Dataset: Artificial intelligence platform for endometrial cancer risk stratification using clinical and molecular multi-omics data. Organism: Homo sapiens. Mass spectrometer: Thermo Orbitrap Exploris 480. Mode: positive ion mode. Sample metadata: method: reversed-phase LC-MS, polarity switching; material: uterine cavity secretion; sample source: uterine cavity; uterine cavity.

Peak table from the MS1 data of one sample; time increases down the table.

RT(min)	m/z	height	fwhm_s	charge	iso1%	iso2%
0.60	203.076	1.8e6	4	-	-	-
0.60	442.960	1.5e6	5	-	-	-
0.60	221.087	1.4e6	3	-	-	-
0.60	143.019	1.4e6	4	-	-	-
0.60	162.066	1.2e6	5	-	-	-
0.60	125.025	1.2e6	5	-	-	-
0.60	471.018	1.0e6	2	-	-	-
0.60	203.113	9.9e5	3	-	-	-
0.60	82.998	8.9e5	4	-	-	-
0.60	202.056	8.3e5	4	-	-	-
0.60	165.001	8.2e5	3	-	-	-
0.61	493.013	1.1e7	4	1	27	17
0.61	71.029	9.0e6	3	-	-	-
0.61	82.537	4.1e6	5	-	-	-
0.61	82.014	3.8e6	5	1	14	-
0.61	179.040	3.5e6	5	1	12	-
0.61	100.024	2.7e6	5	-	-	-
0.61	137.029	1.6e6	4	-	-	-
0.61	165.051	9.9e5	4	-	-	-
0.61	228.984	9.4e5	3	-	-	-
0.62	508.987	8.2e6	4	1	35	18
0.62	739.022	6.7e6	4	1	26	-
0.62	657.019	6.7e6	4	1	32	20
0.62	575.016	6.1e6	4	1	32	21
0.62	426.985	2.7e6	4	-	-	-
0.62	770.971	2.4e6	3	1	40	-
0.62	606.965	2.3e6	4	-	-	-
0.62	638.999	1.9e6	3	-	-	-
0.62	721.001	1.8e6	3	-	-	-
0.62	72.028	1.4e6	4	-	-	-
0.62	71.530	1.3e6	4	-	-	-
0.62	540.937	1.2e6	3	-	-	-
0.62	803.006	1.2e6	3	-	-	-
0.64	1007.026	1.3e7	3	1	35	-
0.64	120.966	1.2e7	3	-	-	-
0.64	792.964	1.1e7	3	1	23	20
0.64	1023.000	1.0e7	3	1	31	14
0.64	393.083	8.6e6	13	1	31	18
0.64	344.982	6.0e6	5	1	17	21
0.64	821.025	5.6e6	3	1	30	-
0.64	754.996	5.1e6	3	-	-	-
0.64	836.999	4.6e6	3	1	28	-
0.64	672.994	4.1e6	3	-	-	-
0.64	524.962	4.1e6	4	-	-	-
0.64	590.991	4.0e6	4	1	40	13
0.64	130.086	3.6e6	5	-	-	-
0.64	147.113	3.6e6	4	-	-	-
0.64	1105.003	3.4e6	3	-	-	-
0.64	480.926	3.3e6	3	-	-	-
0.64	1089.029	3.2e6	3	-	-	-
0.64	903.028	3.0e6	3	1	52	27
0.64	726.934	2.9e6	3	-	-	-
0.64	890.941	2.4e6	3	-	-	-
0.64	981.999	2.3e6	3	-	-	-
0.64	919.003	2.1e6	3	-	-	-
0.64	75.446	2.0e6	3	-	-	-
0.64	688.968	1.9e6	4	-	-	-
0.64	138.938	1.9e6	3	-	-	-
0.64	516.966	1.8e6	3	-	-	-
0.64	500.992	1.5e6	3	-	-	-
0.64	376.930	1.5e6	3	-	-	-
0.64	985.031	1.5e6	3	-	-	-
0.64	93.669	1.4e6	3	-	-	-
0.64	1001.007	1.2e6	3	-	-	-
0.64	254.983	1.2e6	4	-	-	-
0.64	86.333	1.2e6	3	-	-	-
0.64	122.964	1.1e6	3	-	-	-
0.64	95.444	1.0e6	3	-	-	-
0.64	582.995	1.0e6	3	-	-	-
0.64	280.950	9.9e5	2	-	-	-
0.65	300.946	1.4e7	3	1	7	13
0.65	710.961	1.3e7	3	1	22	19
0.65	874.967	1.1e7	3	1	22	16
0.65	136.940	1.0e7	4	-	-	-
0.65	191.077	9.6e6	5	-	-	-
0.65	562.930	8.0e6	3	-	-	-
0.65	218.943	7.1e6	3	-	-	-
0.65	601.092	5.8e6	3	1	14	-
0.65	956.971	5.7e6	3	1	36	-
0.65	355.083	5.0e6	4	1	16	-
0.65	382.949	4.5e6	3	-	-	-
0.65	617.065	4.1e6	3	-	-	-
0.65	1038.974	3.9e6	3	-	-	-
0.65	644.933	3.0e6	3	-	-	-
0.65	519.089	2.9e6	3	-	-	-
0.65	316.920	2.7e6	2	-	-	-
0.65	84.081	2.7e6	5	-	-	-
0.65	808.937	2.3e6	3	-	-	-
0.65	169.095	2.0e6	5	-	-	-
0.65	535.063	2.0e6	3	-	-	-
0.65	683.094	1.8e6	3	-	-	-
0.65	948.982	1.8e6	2	-	-	-
0.65	765.097	1.7e6	3	-	-	-
0.65	341.067	1.7e6	3	-	-	-
0.65	899.996	1.7e6	3	-	-	-
0.65	587.076	1.6e6	3	-	-	-
0.65	77.221	1.5e6	3	-	-	-
0.65	84.558	1.4e6	3	-	-	-
0.65	564.928	1.4e6	3	-	-	-
0.65	437.086	1.2e6	4	-	-	-
